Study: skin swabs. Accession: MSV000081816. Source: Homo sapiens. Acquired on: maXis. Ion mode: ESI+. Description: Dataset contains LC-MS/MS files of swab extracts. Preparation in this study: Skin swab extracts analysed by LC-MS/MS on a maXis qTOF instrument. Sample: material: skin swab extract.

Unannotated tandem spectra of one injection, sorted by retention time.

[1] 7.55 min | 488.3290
<mz_values>118.0893 145.1191 147.0981 161.1726 177.1129 186.1951 195.1231 198.8537 227.0893 247.1721 253.2121 256.9894 271.1598 284.2511 312.1528 313.1979 357.7783 405.3568 406.3677 422.2064 476.2932 485.2482 485.3410 486.2506 486.3347 488.3316</mz_values>
<intensity_values>0.118 0.151 0.126 0.189 0.072 0.107 0.214 0.059 0.084 0.082 0.112 0.079 0.110 0.174 0.149 0.148 0.062 0.169 0.085 0.128 0.082 0.282 0.087 0.079 0.097 1.000</intensity_values>

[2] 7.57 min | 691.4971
<mz_values>128.1555 133.0821 184.0678 184.8872 185.1876 199.1664 203.1709 216.1367 221.1303 227.1241 238.9463 244.1367 310.0253 327.8166 330.2425 405.3386 417.2831 428.3449 455.7357 498.2075 505.1916 561.3895 613.2262 620.3767 627.2614 688.5630 689.4716 691.4963</mz_values>
<intensity_values>0.009 0.008 0.008 0.008 0.014 0.010 0.009 0.008 0.008 0.008 0.008 0.015 0.008 0.008 0.009 0.008 0.008 0.013 0.008 0.008 0.008 0.012 0.008 0.008 0.008 0.009 0.018 1.000</intensity_values>

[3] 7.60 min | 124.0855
<mz_values>97.0801 124.0844</mz_values>
<intensity_values>0.069 1.000</intensity_values>

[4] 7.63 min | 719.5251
<mz_values>131.1083 141.0648 147.1016 175.1424 191.1293 205.1387 211.0722 224.1387 227.1909 229.2151 273.2528 307.2132 334.2449 505.2861 529.2768 533.3291 538.2134 547.3644 548.3416 621.2034 663.4844 666.4477 715.9950 716.4587 716.9280 717.4638 717.7811 719.5284</mz_values>
<intensity_values>0.033 0.029 0.030 0.027 0.026 0.026 0.032 0.032 0.025 0.032 0.038 0.023 0.033 0.024 0.064 0.028 0.025 0.026 0.023 0.023 0.028 0.025 0.030 0.027 0.030 0.024 0.025 1.000</intensity_values>

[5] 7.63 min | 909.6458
<mz_values>163.1319 179.0995 185.1847 193.9648 228.0970 228.1355 271.2549 281.0453 451.1705 464.1628 478.2653 507.2997 529.2745 555.2651 576.7707 587.3426 738.4895 746.4625 779.5443 811.0184 851.6086 864.3859 872.4043 904.6550 905.5658 907.6053 908.0695 909.6530</mz_values>
<intensity_values>0.037 0.028 0.038 0.030 0.037 0.031 0.022 0.024 0.022 0.022 0.023 0.020 0.041 0.026 0.023 0.022 0.021 0.024 0.024 0.040 0.027 0.028 0.024 0.028 0.039 0.032 0.021 1.000</intensity_values>

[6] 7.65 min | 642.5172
<mz_values>131.1079 137.0085 171.0118 185.1582 220.0251 229.2293 249.1615 301.2709 317.2475 342.2162 350.2937 353.2088 409.2870 431.2671 433.2795 437.1127 461.2969 466.8430 472.2868 515.3929 516.4067 529.2898 559.4179 560.4464 581.4526 639.4120 640.4261 640.9142</mz_values>
<intensity_values>0.630 0.667 0.556 0.563 1.000 0.526 0.571 0.563 0.645 0.571 0.504 0.704 0.519 0.497 0.482 0.593 0.563 0.830 0.504 0.585 0.993 0.734 0.637 0.482 0.696 0.734 0.971 0.600</intensity_values>

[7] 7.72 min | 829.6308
<mz_values>115.0731 115.1103 116.0796 116.1196 173.1516 174.1539 175.1272 231.1959 241.1000 316.2287 359.3151 425.3218 429.2390 479.3414 547.0511 565.3614 569.3770 572.1481 573.2833 618.3298 687.2628 730.4914 735.5205 768.9700 795.9904 801.7419 827.5369 829.6423</mz_values>
<intensity_values>0.132 0.669 0.176 0.150 1.000 0.130 0.127 0.359 0.183 0.095 0.121 0.113 0.170 0.148 0.117 0.101 0.098 0.111 0.181 0.096 0.101 0.111 0.295 0.099 0.098 0.099 0.186 0.173</intensity_values>

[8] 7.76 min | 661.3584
<mz_values>125.0555 133.0846 147.1128 177.1075 183.1733 187.1299 208.1356 247.0925 250.1823 256.0653 264.2432 265.1042 340.1851 351.2292 357.2045 358.1941 371.2216 380.2018 403.2296 420.2264 541.4056 542.4113 581.4240 621.4420 622.3114 658.3875 658.9843 661.3546</mz_values>
<intensity_values>0.012 0.027 0.017 0.009 0.010 0.008 0.010 0.010 0.012 0.008 0.008 0.015 0.008 0.011 0.009 0.011 0.013 0.024 0.010 0.010 0.081 0.029 0.013 0.012 0.009 0.009 0.008 1.000</intensity_values>

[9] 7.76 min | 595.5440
<mz_values>113.0755 165.0645 177.1110 185.1503 248.2399 279.0633 281.6996 285.1847 293.2644 334.2388 343.3228 447.1780 471.3623 493.4166 512.4377 515.3875 516.3918 517.3998 543.3636 549.7885 557.3240 570.1499 577.5266 577.5610 578.5347 593.3716 593.4333 595.5446</mz_values>
<intensity_values>0.032 0.033 0.041 0.042 0.035 0.034 0.042 0.037 0.039 0.042 0.032 0.044 0.052 0.043 0.032 1.000 0.230 0.117 0.033 0.034 0.037 0.053 0.092 0.050 0.075 0.034 0.042 0.787</intensity_values>

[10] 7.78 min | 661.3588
<mz_values>127.1480 172.1042 190.1540 191.1258 215.0417 239.0841 265.0998 289.2143 339.1783 339.2102 380.1629 405.3013 470.7580 478.2768 522.3813 541.4033 542.4037 557.3929 581.3970 581.4620 582.4014 592.6824 598.3254 628.3392 635.9091 658.9900 659.4297 661.3554</mz_values>
<intensity_values>0.008 0.009 0.008 0.015 0.011 0.009 0.023 0.010 0.020 0.012 0.010 0.015 0.008 0.010 0.009 0.093 0.038 0.013 0.011 0.015 0.011 0.010 0.009 0.008 0.009 0.007 0.008 1.000</intensity_values>

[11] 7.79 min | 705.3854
<mz_values>103.0758 117.0898 147.1010 239.0839 284.9512 352.2704 391.2296 453.3744 466.2353 481.2811 491.2999 496.1570 524.3527 531.3120 550.9323 585.4340 586.4303 603.4462 605.4440 622.3654 622.4243 625.4883 625.5616 629.5407 687.4109 702.4962 703.4818 705.3846</mz_values>
<intensity_values>0.025 0.024 0.024 0.026 0.020 0.020 0.013 0.015 0.016 0.015 0.019 0.014 0.022 0.019 0.018 0.109 0.049 0.017 0.013 0.021 0.018 0.028 0.015 0.014 0.019 0.013 0.060 1.000</intensity_values>

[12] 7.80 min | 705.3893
<mz_values>133.0855 256.9601 262.1978 274.2518 286.1331 295.0817 299.0567 309.2869 323.2203 325.2843 399.2620 415.1952 419.2679 433.2770 453.3247 541.3643 557.3670 565.4133 583.4297 585.4303 586.4294 608.8845 625.4852 626.4872 647.4020 703.4517 703.4985 705.3796</mz_values>
<intensity_values>0.023 0.015 0.018 0.020 0.020 0.019 0.015 0.015 0.021 0.021 0.018 0.024 0.022 0.021 0.016 0.017 0.018 0.016 0.014 0.061 0.023 0.015 0.067 0.016 0.018 0.029 0.025 1.000</intensity_values>

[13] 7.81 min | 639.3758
<mz_values>101.0596 103.0740 161.1095 162.1034 175.1443 191.1218 213.1245 227.1315 257.2277 305.2465 323.1791 335.2312 335.2586 341.2174 398.0499 492.3934 513.3960 515.3926 559.4146 560.4186 561.4103 579.3704 594.4711 621.5947 630.9417 636.1214 636.9460 637.4111</mz_values>
<intensity_values>0.236 0.350 0.156 0.103 0.215 0.178 0.126 0.112 0.133 0.122 0.173 0.171 0.122 0.115 0.103 0.108 0.154 0.105 1.000 0.799 0.149 0.171 0.203 0.161 0.161 0.103 0.117 0.140</intensity_values>

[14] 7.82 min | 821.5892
<mz_values>125.1272 143.1040 200.8602 318.1978 334.0165 356.7675 372.1103 401.2489 411.2978 437.2987 447.2276 461.2120 482.2366 483.3787 538.4435 583.8624 602.4482 631.4628 664.9747 692.3629 693.4952 694.5137 696.7671 705.3564 745.5792 817.6104 818.5726 819.5664</mz_values>
<intensity_values>0.433 0.686 0.821 0.485 0.552 0.343 0.351 0.686 0.649 0.575 0.485 0.351 0.597 0.373 0.649 0.866 0.395 0.455 0.425 0.440 0.381 0.559 0.403 0.485 0.664 0.440 0.381 1.000</intensity_values>

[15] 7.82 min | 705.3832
<mz_values>117.0873 143.1064 161.1134 175.1334 225.1959 273.2103 309.1937 310.2393 333.6976 349.8805 351.2361 447.1187 447.2635 449.2283 491.6599 565.8145 585.4341 586.4442 587.4379 601.4248 604.4490 625.4889 626.4913 633.6068 641.8554 702.9703 703.2115 705.3838</mz_values>
<intensity_values>0.020 0.021 0.029 0.015 0.017 0.019 0.017 0.028 0.019 0.016 0.017 0.017 0.015 0.016 0.016 0.020 0.118 0.019 0.021 0.017 0.022 0.040 0.049 0.016 0.018 0.016 0.018 1.000</intensity_values>

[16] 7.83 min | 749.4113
<mz_values>81.0283 147.0985 163.1437 191.1357 229.2163 233.1700 254.1916 265.1543 291.1562 371.2394 382.8149 409.3066 414.1876 545.3650 585.3987 585.4373 614.4371 629.4561 630.4718 648.4802 663.4318 702.5214 706.1125 722.9775 737.9275 746.9769 747.5261 749.4097</mz_values>
<intensity_values>0.019 0.019 0.017 0.014 0.013 0.013 0.014 0.016 0.015 0.014 0.017 0.013 0.017 0.013 0.013 0.020 0.012 0.067 0.042 0.014 0.013 0.013 0.015 0.013 0.013 0.022 0.027 1.000</intensity_values>

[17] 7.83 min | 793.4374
<mz_values>159.1379 175.1291 186.9814 201.1230 283.1097 291.2045 296.2304 377.7528 413.7473 447.2970 449.3093 496.3447 557.3879 563.3452 673.4859 674.4940 675.4780 685.4648 692.4962 693.5031 694.5223 707.9800 713.5500 727.0914 788.1534 790.0161 791.5412 793.4349</mz_values>
<intensity_values>0.044 0.021 0.022 0.035 0.025 0.029 0.032 0.024 0.029 0.023 0.040 0.030 0.025 0.024 0.104 0.030 0.023 0.022 0.075 0.029 0.022 0.024 0.045 0.024 0.047 0.024 0.088 1.000</intensity_values>

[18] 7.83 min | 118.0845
<mz_values>100.0740 118.0860</mz_values>
<intensity_values>0.140 1.000</intensity_values>

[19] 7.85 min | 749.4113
<mz_values>81.0506 89.0524 173.1553 198.1171 212.1986 214.1520 215.1640 270.9004 330.2391 427.3077 487.3472 559.2553 561.5429 564.0928 618.4207 629.4701 630.4554 631.4617 648.4510 649.4785 650.5297 664.8893 669.5090 670.5162 746.4561 747.0023 747.5374 749.4068</mz_values>
<intensity_values>0.025 0.022 0.030 0.023 0.022 0.048 0.020 0.027 0.019 0.026 0.022 0.022 0.021 0.021 0.019 0.048 0.032 0.030 0.028 0.023 0.018 0.019 0.096 0.039 0.030 0.018 0.075 1.000</intensity_values>

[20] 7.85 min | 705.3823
<mz_values>113.1335 131.0872 133.0841 147.1011 205.1488 216.2009 243.1339 244.1642 273.2597 297.0878 299.0659 376.1961 405.2895 520.9059 546.3882 579.0153 585.4297 590.9028 602.7081 603.4384 605.4265 619.4124 625.4868 644.0124 663.4544 666.6674 703.4349 705.3794</mz_values>
<intensity_values>0.029 0.027 0.046 0.031 0.029 0.025 0.028 0.034 0.026 0.025 0.029 0.029 0.025 0.026 0.027 0.026 0.117 0.050 0.042 0.029 0.025 0.031 0.055 0.026 0.046 0.026 0.034 1.000</intensity_values>

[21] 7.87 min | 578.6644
<mz_values>81.0290 133.0882 157.1025 255.1557 298.3412 299.3419 303.2715 304.7660 305.2652 323.2234 324.3529 325.2523 326.3805 327.3810 328.9624 379.0036 381.9077 387.2390 388.2667 430.9540 445.2599 445.9612 461.7737 551.3369 565.4840 576.3658 576.7012 578.6583</mz_values>
<intensity_values>0.026 0.036 0.044 0.027 0.058 0.036 0.027 0.036 0.027 0.049 0.033 0.021 0.036 0.033 0.029 0.027 0.024 0.031 0.026 0.027 0.021 0.032 0.028 0.020 0.026 0.082 0.028 1.000</intensity_values>

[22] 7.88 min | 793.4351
<mz_values>161.1148 177.1073 310.1964 313.8999 322.2358 367.2580 387.1954 415.1385 455.3240 481.3703 486.7052 489.2586 657.3526 673.4951 674.5142 689.0451 706.4994 713.5191 714.5388 735.8805 736.4973 740.8133 752.2946 789.5421 790.5438 791.5129 791.5669 793.4356</mz_values>
<intensity_values>0.053 0.053 0.042 0.057 0.068 0.042 0.048 0.050 0.073 0.053 0.042 0.045 0.055 0.112 0.062 0.049 0.050 0.047 0.072 0.045 0.045 0.043 0.047 0.089 0.069 0.055 0.070 1.000</intensity_values>

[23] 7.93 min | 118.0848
<mz_values>108.9572 118.0829</mz_values>
<intensity_values>0.122 1.000</intensity_values>

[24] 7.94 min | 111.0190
<mz_values>110.0596 111.0168 111.0527 111.0893</mz_values>
<intensity_values>0.661 0.330 0.915 1.000</intensity_values>

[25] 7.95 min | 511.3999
<mz_values>98.9308 103.0740 115.0823 125.1319 133.0608 136.0917 163.1095 177.1231 191.1270 204.1460 215.1990 233.1727 254.2511 261.2226 262.2218 291.2273 308.0386 313.2787 317.1906 319.2401 319.2673 351.8323 411.1727 429.1958 429.4499 465.1573 508.8527 511.3976</mz_values>
<intensity_values>0.188 0.280 0.178 0.225 0.147 0.241 0.236 0.175 0.393 0.223 0.175 0.194 0.181 1.000 0.319 0.183 0.288 0.212 0.202 0.199 0.657 0.149 0.144 0.230 0.293 0.173 0.175 0.325</intensity_values>

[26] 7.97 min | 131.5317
<mz_values>103.9399 111.0200 115.9632 126.9589</mz_values>
<intensity_values>0.232 1.000 0.328 0.222</intensity_values>

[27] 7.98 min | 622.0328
<mz_values>103.0714 229.2128 233.1723 269.8185 277.1997 282.8144 287.9334 289.9356 311.1821 329.1366 331.2383 351.9609 379.1883 395.2674 415.9700 478.0239 481.3019 539.9958 552.3651 558.0512 565.3347 574.0193 581.4683 619.3019 619.4205 619.9186 620.4272 622.0242</mz_values>
<intensity_values>0.138 0.125 0.091 0.073 0.104 0.120 0.073 0.114 0.114 0.092 0.117 0.081 0.113 0.109 0.075 0.085 0.079 0.157 0.088 0.098 0.111 0.086 0.089 0.135 0.625 0.598 0.395 1.000</intensity_values>

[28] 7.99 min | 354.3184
<mz_values>77.0019 93.0310 97.1024 99.0630 100.0762 113.0748 117.0707 126.0767 131.0982 139.1513 140.1510 147.0861 148.0778 154.1048 227.1291 261.2215 271.2597 279.1617 295.2775 297.8453 313.1380 313.2883 314.3069 331.3017 332.3017 333.2968 349.3191 354.3157</mz_values>
<intensity_values>0.029 0.037 0.029 0.050 0.042 0.045 0.042 0.034 0.039 0.036 0.031 0.050 0.031 0.031 0.029 0.043 0.028 0.027 0.050 0.034 0.027 0.169 0.046 0.856 0.151 0.037 0.029 1.000</intensity_values>

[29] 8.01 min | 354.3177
<mz_values>77.0071 80.9463 83.0861 89.0402 99.0599 99.0847 101.0413 111.0598 121.0663 131.0893 135.0808 145.1025 149.0981 165.0927 184.2158 209.1776 254.8646 295.2777 312.0819 313.2926 316.3422 326.2935 331.3026 332.3070 333.3019 338.2949 350.3157 354.3168</mz_values>
<intensity_values>0.019 0.026 0.022 0.024 0.027 0.023 0.035 0.020 0.019 0.021 0.027 0.037 0.020 0.018 0.029 0.017 0.024 0.061 0.018 0.217 0.017 0.022 0.488 0.109 0.046 0.024 0.028 1.000</intensity_values>

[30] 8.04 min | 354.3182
<mz_values>77.0052 99.0581 111.1140 113.0782 117.0675 127.0855 145.1036 147.0789 148.0477 154.1019 171.1203 175.1304 179.0871 187.0495 267.2518 295.2800 296.2842 313.2930 314.2917 331.3001 332.3055 336.3044 349.3155 351.3203 352.3230 352.3464 352.3927 354.3141</mz_values>
<intensity_values>0.135 0.039 0.052 0.075 0.050 0.051 0.070 0.034 0.032 0.037 0.033 0.047 0.041 0.050 0.034 0.038 0.085 0.251 0.033 0.737 0.189 0.070 0.045 0.036 0.038 0.041 0.037 1.000</intensity_values>
